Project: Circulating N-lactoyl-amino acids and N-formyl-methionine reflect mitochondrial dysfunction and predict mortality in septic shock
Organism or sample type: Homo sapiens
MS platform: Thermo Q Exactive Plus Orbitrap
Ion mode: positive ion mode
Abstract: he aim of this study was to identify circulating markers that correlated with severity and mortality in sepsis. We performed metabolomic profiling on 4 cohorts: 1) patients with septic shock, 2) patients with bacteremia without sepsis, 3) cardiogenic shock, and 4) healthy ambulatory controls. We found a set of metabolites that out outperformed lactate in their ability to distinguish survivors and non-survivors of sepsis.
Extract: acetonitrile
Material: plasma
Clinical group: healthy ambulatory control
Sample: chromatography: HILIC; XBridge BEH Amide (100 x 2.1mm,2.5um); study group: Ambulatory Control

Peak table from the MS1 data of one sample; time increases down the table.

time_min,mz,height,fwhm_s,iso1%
5.30,130.159,5.2e4,7,-
5.30,314.147,5.2e4,18,-
5.30,192.102,4.7e4,7,-
5.30,266.105,4.1e4,5,-
5.30,182.092,3.8e4,5,-
5.30,226.155,3.8e4,5,-
5.30,170.081,3.7e4,5,-
5.32,114.092,8.2e5,15,7
5.32,233.063,6.7e5,5,-
5.32,88.076,4.3e5,40,-
5.32,417.198,2.7e5,5,-
5.32,75.055,2.6e5,11,-
5.32,257.149,1.8e5,6,-
5.32,203.102,1.8e5,5,-
5.32,99.055,1.7e5,21,-
5.32,497.297,1.5e5,6,-
5.32,125.071,1.4e5,17,-
5.32,267.120,1.4e5,4,-
5.32,230.186,1.3e5,10,-
5.32,349.073,1.2e5,6,-
5.32,212.092,1.1e5,7,-
5.32,161.128,1.0e5,18,-
5.32,172.097,5.8e4,12,-
5.32,214.090,4.5e4,8,-
5.32,159.113,4.4e4,7,-
5.32,124.039,4.3e4,13,-
5.32,120.011,4.3e4,10,-
5.32,126.066,4.1e4,6,-
5.32,87.055,4.0e4,7,-
5.34,228.974,4.3e5,6,-
5.34,93.065,3.8e5,5,-
5.34,117.066,1.6e5,5,-
5.34,279.048,1.0e5,7,-
5.34,175.144,1.0e5,6,-
5.34,76.076,5.0e4,7,-
5.36,293.063,8.0e5,4,-
5.36,159.077,2.3e5,5,-
5.36,227.045,1.8e5,5,-
5.36,131.082,1.6e5,4,-
5.36,224.043,1.5e5,5,-
5.38,283.063,7.0e5,5,-
5.38,244.947,3.3e5,9,-
5.38,78.956,2.4e5,5,-
5.38,281.090,8.2e4,8,-
5.40,198.053,3.6e5,6,-
5.40,200.068,3.5e5,7,-
5.40,375.098,2.8e5,10,-
5.40,476.744,2.0e5,5,-
5.40,414.744,1.8e5,6,-
5.42,263.003,6.6e5,6,-
5.42,256.982,6.1e5,6,-
5.42,179.982,3.6e5,5,-
5.42,84.911,3.6e5,16,-
5.42,412.764,3.4e5,9,-
5.42,191.982,2.8e5,7,-
5.42,632.760,2.7e5,7,-
5.42,572.741,1.7e5,5,-
5.42,267.111,1.6e5,16,-
5.42,476.763,1.4e5,6,-
5.42,314.845,1.3e5,5,-
5.42,323.024,1.2e5,7,-
5.42,258.981,1.1e5,5,-
5.42,137.819,1.0e5,12,-
5.42,634.740,9.5e4,5,-
5.42,265.001,8.8e4,6,-
5.42,158.040,8.5e4,8,-
5.42,200.975,7.2e4,5,-
5.44,374.809,9.9e5,16,-
5.44,630.781,7.2e5,8,16
5.44,112.896,7.2e5,13,-
5.44,668.736,6.1e5,7,-
5.44,532.806,5.4e5,7,-
5.44,512.874,5.4e5,7,-
5.44,274.910,4.8e5,9,-
5.44,376.806,4.7e5,8,-
5.44,474.784,4.5e5,8,-
5.44,570.762,4.5e5,6,-
5.44,376.825,4.3e5,13,-
5.44,166.951,4.0e5,9,-
5.44,432.851,3.7e5,13,-
5.44,670.737,3.7e5,8,-
5.44,637.739,3.4e5,6,-
5.44,184.074,3.3e5,5,-
5.44,514.872,3.2e5,6,-
5.44,169.961,3.2e5,7,-
5.44,356.855,2.7e5,8,-
5.44,182.058,2.7e5,8,-
5.44,768.694,1.9e5,6,-
5.44,534.805,1.9e5,14,-
5.44,510.741,1.8e5,6,-
5.44,534.786,1.8e5,14,-
5.44,516.831,1.5e5,5,-
5.44,610.716,1.5e5,9,-
5.44,222.900,1.3e5,12,-
5.44,552.809,1.3e5,6,-
5.44,722.726,1.1e5,7,-
5.44,276.868,1.1e5,13,-
5.44,490.834,1.1e5,6,-
5.44,212.956,9.9e4,8,-
5.44,278.849,9.0e4,6,-
5.44,658.705,8.8e4,5,-
5.44,276.908,7.8e4,6,-
5.46,138.919,9.7e5,17,-
5.46,584.815,8.0e5,8,23
5.46,960.691,6.6e5,6,44
5.46,716.746,6.5e5,5,53
5.46,220.902,6.0e5,9,-
5.46,388.860,5.7e5,9,-
5.46,77.927,5.4e5,13,-
5.46,428.795,5.1e5,7,-
5.46,618.770,5.0e5,6,-
5.46,294.880,4.8e5,12,-
5.46,920.756,4.6e5,6,-
5.46,804.672,4.5e5,7,45
5.46,687.725,4.4e5,5,65
5.46,766.713,4.4e5,10,-
5.46,608.717,4.2e5,7,-
5.46,610.851,4.2e5,7,-
5.46,617.772,4.1e5,7,-
5.46,814.723,3.7e5,6,75
5.46,715.749,3.7e5,5,-
5.46,728.802,3.7e5,9,-
5.46,638.738,3.4e5,5,-
5.46,220.941,3.3e5,8,-
5.46,416.895,3.3e5,6,-
5.46,785.702,3.3e5,5,77
5.46,474.803,3.1e5,8,-
5.46,735.717,3.1e5,6,-
5.46,588.751,3.0e5,5,-
5.46,138.934,2.9e5,12,-
5.46,706.695,2.9e5,7,49
5.46,696.780,2.9e5,5,-
5.46,922.754,2.8e5,6,-
5.46,214.084,2.6e5,5,-
5.46,308.850,2.6e5,8,-
5.46,86.909,2.6e5,12,-
5.46,670.758,2.5e5,6,-
5.46,624.749,2.5e5,7,-
5.46,514.832,2.4e5,8,-
5.46,79.990,2.4e5,16,-
5.46,902.648,2.4e5,5,-
5.46,572.760,2.3e5,9,-
5.46,236.903,2.2e5,9,-
5.46,114.893,2.2e5,12,-
5.46,454.832,2.1e5,8,-
5.46,390.858,2.0e5,13,-
5.46,434.849,2.0e5,9,-
5.46,612.809,1.9e5,5,-
5.46,670.716,1.9e5,13,-
5.46,686.728,1.9e5,5,-
5.46,813.725,1.9e5,5,-
5.46,632.802,1.8e5,6,-
5.46,315.879,1.7e5,10,-
5.46,124.923,1.7e5,14,-
5.46,83.222,1.6e5,9,-
5.46,855.651,1.6e5,5,-
5.46,650.785,1.6e5,6,-
5.46,140.918,1.5e5,15,-
5.46,836.680,1.5e5,5,-
5.46,882.681,1.5e5,5,-
5.46,612.849,1.5e5,6,-
5.46,414.762,1.4e5,6,-
5.46,756.679,1.4e5,5,-
5.46,634.761,1.3e5,5,-
5.46,121.916,1.3e5,10,-
5.46,614.807,1.3e5,5,-
5.46,123.920,1.3e5,5,-
5.46,933.664,1.3e5,5,-
5.46,358.853,1.2e5,6,-
5.46,476.782,1.1e5,7,-
5.46,310.847,1.0e5,5,-
5.46,728.759,8.4e4,7,-
5.48,194.905,5.4e5,14,-
5.48,121.923,4.3e5,15,-
5.48,736.714,3.3e5,6,-
5.48,109.917,3.1e5,9,-
5.48,768.714,2.3e5,7,-
5.48,140.942,1.9e5,12,-
5.48,416.855,1.9e5,8,-
5.48,572.780,1.7e5,7,-
5.48,434.830,1.3e5,6,-
5.48,351.099,1.2e5,15,-
5.48,718.247,7.6e4,7,-
5.48,94.961,6.2e4,7,-
5.50,136.994,5.4e5,10,-
5.50,136.932,5.1e5,13,-
5.50,136.888,3.9e5,8,-
5.50,332.911,3.6e5,13,-
5.50,136.959,2.9e5,10,-
5.50,138.933,2.8e5,13,-
5.50,826.775,2.5e5,6,-
5.50,234.898,2.1e5,12,-
5.50,235.038,1.9e5,9,-
5.50,534.824,1.3e5,12,-
5.50,96.934,1.1e5,14,-
5.50,634.783,1.0e5,12,-
5.52,207.978,9.3e5,6,-
5.52,756.838,6.0e5,5,-
5.52,559.853,3.4e5,5,-
5.52,758.838,3.2e5,3,-
5.52,695.784,3.2e5,8,-
5.52,504.841,2.5e5,6,-
5.52,86.060,2.3e5,12,-
5.52,501.830,1.9e5,6,-
5.52,564.881,1.8e5,5,-
5.52,176.862,1.4e5,13,-
5.52,795.760,1.3e5,5,-
5.52,79.925,9.4e4,13,-
5.52,176.795,8.3e4,13,-
5.54,221.933,9.8e5,5,-
5.54,690.898,8.7e5,5,-
5.54,494.944,7.4e5,5,-
5.54,461.895,7.1e5,5,-
5.54,592.921,7.1e5,5,-
5.54,684.878,6.6e5,5,-
5.54,689.888,6.0e5,5,-
5.54,591.910,5.9e5,5,-
5.54,300.988,5.9e5,3,-
5.54,306.889,5.6e5,6,-
5.54,502.843,5.4e5,6,-
5.54,324.918,5.1e5,6,-
5.54,91.058,5.1e5,6,-
5.54,303.879,4.9e5,5,-
5.54,586.901,4.7e5,5,-
5.54,321.908,4.4e5,5,-
5.54,366.911,4.4e5,6,-
5.54,406.864,4.3e5,5,-
5.54,660.838,4.1e5,5,-
5.54,692.899,4.0e5,5,-
5.54,698.796,3.7e5,5,-
5.54,499.833,3.7e5,6,-
5.54,403.853,3.6e5,5,-
5.54,172.973,3.5e5,3,-
5.54,562.863,3.3e5,6,-
5.54,464.887,3.0e5,6,-
5.54,226.941,2.8e5,5,-
5.54,368.926,2.8e5,6,-
5.54,461.877,2.8e5,5,-
5.54,796.774,2.8e5,5,-
5.54,406.845,2.6e5,5,-
5.54,365.916,2.6e5,5,-
5.54,420.897,2.5e5,6,-
5.54,98.926,2.5e5,16,-
5.54,518.874,2.4e5,5,-
5.54,417.887,2.3e5,5,-
5.54,136.962,2.3e5,7,-
5.54,600.819,2.2e5,6,-
5.54,793.763,2.0e5,6,-
5.54,362.855,1.9e5,6,-
5.54,270.950,1.8e5,6,-
5.54,597.809,1.8e5,7,-
5.54,153.003,1.7e5,5,-
5.54,561.852,1.4e5,5,-
5.54,345.946,1.4e5,6,-
5.54,504.821,1.3e5,6,-
5.54,180.878,1.1e5,13,-
5.54,564.842,1.1e5,5,-
5.54,697.786,1.0e5,6,-
5.56,176.882,3.3e5,15,-
5.56,359.845,1.1e5,6,-
5.56,136.071,9.4e4,14,-
5.58,308.984,7.7e5,5,-
5.58,213.005,7.6e5,5,-
5.58,343.981,5.0e5,5,-
5.58,155.041,4.9e5,5,-
5.58,245.944,2.6e5,6,-
5.58,136.919,1.4e5,14,-
5.58,94.934,1.1e5,15,-
5.59,246.004,7.6e5,6,-
5.59,176.889,9.4e4,6,-
5.59,286.957,7.8e4,7,-
5.61,276.832,8.7e5,7,-
5.61,405.079,8.5e5,4,-
5.61,298.045,8.1e5,5,-
5.61,376.788,6.1e5,7,-
5.61,309.100,4.5e5,4,-
5.61,474.764,2.8e5,6,-
5.61,234.840,2.7e5,8,-
5.61,378.786,2.3e5,6,-
5.61,278.830,2.3e5,7,-
5.61,116.030,1.4e5,5,-
5.63,118.061,6.0e5,5,-
5.63,316.785,4.4e5,6,-
5.63,178.951,4.3e5,6,-
5.63,210.122,3.3e5,6,-
5.63,476.744,3.1e5,6,-
5.63,414.744,2.5e5,7,-
5.63,576.700,2.4e5,5,-
5.63,370.754,2.0e5,6,-
5.63,338.832,1.7e5,9,-
5.63,205.085,1.5e5,6,-
5.63,201.065,1.2e5,6,-
5.63,124.087,1.2e5,7,-
5.65,233.933,9.1e5,5,-
5.65,151.144,7.4e5,4,-
5.65,197.975,7.1e5,5,-
5.65,170.092,7.0e5,9,-
5.65,246.237,4.8e5,5,-
5.65,361.173,3.7e5,5,-
5.65,293.954,3.4e5,5,-
5.65,175.108,2.9e5,5,-
5.65,638.699,2.0e5,5,-
5.65,416.741,8.3e4,5,-
5.65,146.081,6.6e4,6,-
5.67,102.091,7.0e5,6,-
5.67,111.148,6.1e5,5,-
5.67,118.086,3.9e5,9,-
5.67,84.044,2.5e5,5,-
5.67,104.071,1.0e5,6,-
5.67,100.076,9.2e4,12,-
5.69,274.910,4.9e5,4,-
5.71,382.949,9.7e5,3,-
5.71,282.071,9.1e5,3,-
5.71,122.964,6.9e5,6,-
5.71,464.952,6.9e5,5,-
5.71,244.960,3.5e5,7,-
5.73,128.948,6.6e5,11,-
5.73,492.041,6.1e5,8,-
5.73,800.951,5.6e5,6,-
5.73,587.957,4.9e5,11,-
5.73,574.044,4.8e5,7,-
5.73,75.444,4.8e5,7,-
5.73,439.160,4.6e5,8,-
5.73,348.100,3.8e5,10,-
5.73,156.042,3.7e5,16,-
5.73,882.954,3.6e5,10,-
5.73,430.103,3.6e5,6,-
5.73,268.014,3.1e5,6,-
5.73,216.022,3.0e5,6,-
5.75,301.035,9.9e5,6,-
5.75,535.497,8.3e5,6,-
5.75,473.983,8.1e5,5,-
5.75,534.975,7.7e5,9,-
5.75,241.998,7.6e5,6,-
5.75,814.500,7.2e5,11,49
5.75,616.977,6.9e5,10,-
5.75,776.990,6.9e5,8,-
5.75,858.992,6.2e5,8,-
5.75,298.025,6.1e5,9,-
5.75,710.961,5.8e5,6,-
5.75,792.963,4.2e5,10,-
5.75,137.984,4.2e5,6,-
5.75,505.955,3.4e5,9,-
5.75,219.032,3.3e5,7,-
5.75,833.967,3.2e5,8,-
5.75,383.038,3.0e5,8,-
5.75,186.977,2.9e5,13,-
5.75,940.995,2.3e5,6,-
5.75,462.030,2.2e5,5,-
5.77,576.498,8.9e5,5,-
5.77,78.046,8.5e5,6,-
5.77,778.033,8.4e5,5,-
5.77,500.992,8.1e5,13,-
5.77,694.024,8.1e5,5,-
5.77,90.977,8.0e5,34,-
5.77,637.989,7.9e5,5,-
5.77,553.980,7.4e5,5,-
5.77,186.984,7.4e5,20,-
5.77,389.973,7.3e5,7,-
5.77,617.500,6.9e5,5,-
5.77,635.982,6.3e5,5,-
5.77,471.976,6.1e5,6,-
5.77,301.990,5.9e5,6,-
5.77,269.022,5.8e5,8,-
5.77,547.477,5.4e5,5,-
5.77,84.556,5.3e5,5,-
5.77,582.994,5.3e5,16,-
5.77,896.502,5.1e5,13,74
5.77,76.039,4.9e5,6,-
5.77,776.026,4.8e5,6,-
5.77,860.037,4.8e5,5,-
5.77,739.981,4.5e5,8,-
5.77,717.985,4.3e5,5,-
5.77,534.493,4.3e5,5,-
5.77,588.479,4.0e5,5,-
5.77,780.984,3.8e5,10,-
5.77,93.667,3.4e5,8,-
5.77,506.476,3.0e5,6,-
5.77,821.985,3.0e5,7,-
5.77,640.939,2.7e5,13,-
5.77,380.028,2.6e5,7,-
5.77,656.047,2.6e5,7,-
5.77,176.041,2.5e5,8,-
5.79,802.020,8.4e5,10,70
5.79,937.004,7.2e5,10,62
5.79,609.994,6.6e5,14,-
5.79,761.517,5.8e5,10,-
5.79,698.981,5.7e5,9,-
5.79,268.848,5.4e5,18,-
5.79,751.963,4.9e5,9,-
5.79,691.997,4.6e5,9,-
5.79,664.998,4.4e5,13,-
5.79,978.505,3.4e5,15,-
5.79,87.218,2.9e5,5,-
5.79,925.523,2.8e5,7,-
5.79,674.955,2.7e5,10,-
5.79,123.003,2.5e5,7,-
5.81,884.022,6.5e5,8,-
5.81,105.004,5.4e5,14,-
5.81,187.009,3.8e5,8,-
